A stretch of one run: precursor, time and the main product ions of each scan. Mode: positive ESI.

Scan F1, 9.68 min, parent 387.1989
```
(387.198, 100)
(341.196, 36)
(385.260, 20)
(90.980, 11)
(263.235, 11)
(53.997, 10)
(237.148, 10)
(169.063, 10)
(279.921, 10)
(312.282, 9)
(107.966, 9)
(167.040, 9)
(251.125, 8)
(138.916, 8)
```

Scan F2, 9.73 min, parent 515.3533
```
(515.355, 100)
(160.898, 12)
(134.085, 12)
(257.266, 11)
(469.319, 11)
(322.988, 11)
(138.916, 11)
(181.952, 11)
(353.823, 10)
(513.068, 10)
(282.812, 10)
(327.228, 10)
(256.263, 10)
(185.926, 10)
```

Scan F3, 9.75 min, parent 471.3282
```
(471.329, 100)
(267.981, 12)
(289.057, 12)
(133.986, 12)
(184.890, 12)
(186.046, 11)
(138.911, 11)
(363.172, 10)
(284.181, 9)
(357.113, 9)
(147.095, 9)
(242.276, 9)
(268.955, 9)
(377.432, 9)
```

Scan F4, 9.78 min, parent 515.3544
```
(515.352, 100)
(82.945, 12)
(184.892, 11)
(469.312, 11)
(444.490, 10)
(101.069, 9)
(185.114, 8)
(211.133, 8)
(107.968, 8)
(183.115, 8)
(289.162, 8)
(242.843, 7)
(326.772, 7)
(472.353, 7)
```

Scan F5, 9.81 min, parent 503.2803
```
(503.281, 100)
(457.274, 25)
(501.380, 21)
(458.294, 18)
(241.158, 12)
(87.050, 12)
(501.342, 11)
(364.203, 10)
(183.064, 10)
(198.865, 10)
(242.989, 10)
(257.098, 10)
(198.917, 9)
(501.418, 9)
```

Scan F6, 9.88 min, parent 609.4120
```
(609.417, 100)
(355.068, 41)
(389.253, 37)
(117.093, 36)
(175.135, 36)
(341.194, 34)
(299.065, 34)
(313.696, 27)
(233.178, 27)
(356.067, 25)
(429.280, 25)
(118.097, 25)
(234.183, 25)
(545.369, 24)
```

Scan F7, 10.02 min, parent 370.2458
```
(124.088, 100)
(125.090, 13)
(250.866, 13)
(260.891, 11)
(149.095, 10)
(247.165, 10)
(90.063, 8)
(174.887, 8)
(368.435, 8)
(90.978, 8)
(165.108, 7)
(218.904, 7)
(250.136, 7)
(289.852, 7)
```

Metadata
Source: Staphylococcus aureus
Mass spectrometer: maxis
Preparation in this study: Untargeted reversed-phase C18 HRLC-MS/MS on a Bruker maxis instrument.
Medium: CA-MHB
Study: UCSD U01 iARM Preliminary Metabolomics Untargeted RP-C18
